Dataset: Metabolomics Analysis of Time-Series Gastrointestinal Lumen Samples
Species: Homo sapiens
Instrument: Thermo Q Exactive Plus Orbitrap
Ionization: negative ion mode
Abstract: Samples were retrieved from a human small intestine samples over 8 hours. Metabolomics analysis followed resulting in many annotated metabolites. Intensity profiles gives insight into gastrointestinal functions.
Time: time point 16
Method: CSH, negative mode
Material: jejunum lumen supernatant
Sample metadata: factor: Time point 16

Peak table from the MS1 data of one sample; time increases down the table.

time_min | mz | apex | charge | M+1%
5.33 | 336.9086 | 1.1e5 | - | -
5.34 | 176.9479 | 3.0e5 | - | -
5.34 | 264.0156 | 1.0e5 | - | -
5.34 | 286.9108 | 4.1e5 | - | -
5.34 | 288.9076 | 2.4e5 | - | -
5.34 | 558.4641 | 1.7e5 | - | -
5.34 | 297.9966 | 1.5e5 | - | -
5.35 | 212.0957 | 2.1e5 | - | -
5.35 | 233.9230 | 1.8e5 | - | -
5.35 | 387.0249 | 1.2e5 | - | -
5.35 | 242.9843 | 1.1e5 | - | -
5.35 | 446.2226 | 9.5e4 | - | -
5.35 | 234.9197 | 2.6e5 | - | -
5.36 | 798.6001 | 5.0e5 | 1 | 52
5.36 | 910.6266 | 2.4e5 | 1 | 57
5.36 | 588.4749 | 2.3e5 | 1 | 41
5.36 | 374.8932 | 1.2e5 | - | -
5.36 | 370.8673 | 1.0e5 | - | -
5.37 | 212.0482 | 1.6e5 | - | -
5.37 | 489.3935 | 1.2e5 | - | -
5.38 | 279.2320 | 1.5e5 | - | -
5.38 | 254.9600 | 2.2e5 | - | -
5.39 | 508.3736 | 3.4e5 | - | -
5.39 | 381.3724 | 3.2e5 | 1 | 18
5.39 | 904.6172 | 2.6e5 | - | -
5.39 | 305.0220 | 2.3e5 | - | -
5.39 | 197.0473 | 2.3e5 | - | -
5.39 | 619.4600 | 1.8e5 | - | -
5.39 | 358.9450 | 1.5e5 | - | -
5.39 | 373.0090 | 1.5e5 | - | -
5.39 | 578.4148 | 1.4e5 | - | -
5.39 | 417.3209 | 1.1e5 | - | -
5.40 | 212.0550 | 4.6e5 | - | -
5.40 | 298.1290 | 4.1e5 | - | -
5.40 | 143.1061 | 3.8e5 | - | -
5.40 | 445.3522 | 3.4e5 | - | -
5.40 | 450.3136 | 2.0e5 | - | -
5.40 | 533.4046 | 1.6e5 | - | -
5.40 | 236.9703 | 1.4e5 | - | -
5.40 | 274.1802 | 1.0e5 | - | -
5.40 | 433.3339 | 7.1e5 | 1 | 28
5.40 | 862.6065 | 4.4e5 | 1 | 58
5.40 | 211.2261 | 2.5e5 | - | -
5.40 | 418.9116 | 1.8e5 | - | -
5.40 | 383.1737 | 1.3e5 | - | -
5.40 | 116.0238 | 1.1e5 | - | -
5.41 | 126.9996 | 9.4e5 | - | -
5.41 | 419.3183 | 4.2e5 | 1 | 32
5.41 | 314.9267 | 2.4e5 | - | -
5.41 | 126.3433 | 1.5e5 | - | -
5.41 | 159.1012 | 1.4e5 | - | -
5.41 | 672.4140 | 1.2e5 | - | -
5.41 | 486.8987 | 1.1e5 | - | -
5.41 | 382.9141 | 1.1e5 | - | -
5.42 | 139.0054 | 7.0e5 | - | -
5.42 | 244.0635 | 5.6e5 | - | -
5.42 | 394.2615 | 2.9e5 | - | -
5.42 | 316.1030 | 2.9e5 | - | -
5.42 | 230.0479 | 2.7e5 | - | -
5.42 | 577.4127 | 2.2e5 | - | -
5.42 | 256.0819 | 2.0e5 | - | -
5.42 | 284.2667 | 1.8e5 | - | -
5.42 | 209.0033 | 1.6e5 | - | -
5.42 | 396.9292 | 1.6e5 | - | -
5.42 | 213.1328 | 1.5e5 | - | -
5.42 | 447.2170 | 1.2e5 | - | -
5.42 | 126.0908 | 1.2e5 | - | -
5.42 | 212.0925 | 5.0e5 | - | -
5.42 | 291.0066 | 2.2e5 | - | -
5.42 | 269.0875 | 2.0e5 | - | -
5.42 | 116.9709 | 1.5e5 | - | -
5.42 | 358.9939 | 1.4e5 | - | -
5.42 | 403.3052 | 1.2e5 | - | -
5.42 | 186.1124 | 1.0e5 | - | -
5.43 | 496.8885 | 1.1e5 | - | -
5.43 | 302.0875 | 1.0e5 | - | -
5.44 | 449.3109 | 6.8e5 | - | -
5.44 | 344.1343 | 3.8e5 | - | -
5.44 | 166.0314 | 3.5e5 | - | -
5.44 | 294.1784 | 2.0e5 | - | -
5.44 | 344.9292 | 1.2e5 | - | -
5.44 | 379.2671 | 1.2e5 | - | -
5.44 | 426.9319 | 1.1e5 | - | -
5.44 | 223.0190 | 3.9e5 | - | -
5.44 | 286.1105 | 1.1e5 | - | -
5.44 | 481.4249 | 1.1e5 | - | -
5.44 | 272.0951 | 1.1e5 | - | -
5.46 | 218.9624 | 1.1e5 | - | -
5.46 | 325.1831 | 2.3e5 | - | -
5.46 | 114.9347 | 1.1e5 | - | -
5.46 | 405.3024 | 9.2e4 | - | -
5.47 | 311.1676 | 2.8e5 | - | -
5.47 | 159.9741 | 2.5e5 | - | -
5.47 | 370.2426 | 2.0e5 | - | -
5.47 | 276.9906 | 1.0e5 | - | -
5.47 | 286.9109 | 2.7e5 | - | -
5.47 | 232.9782 | 2.5e5 | - | -
5.47 | 198.0580 | 2.4e5 | - | -
5.47 | 292.8904 | 2.0e5 | - | -
5.48 | 481.3288 | 9.1e5 | 1 | 31
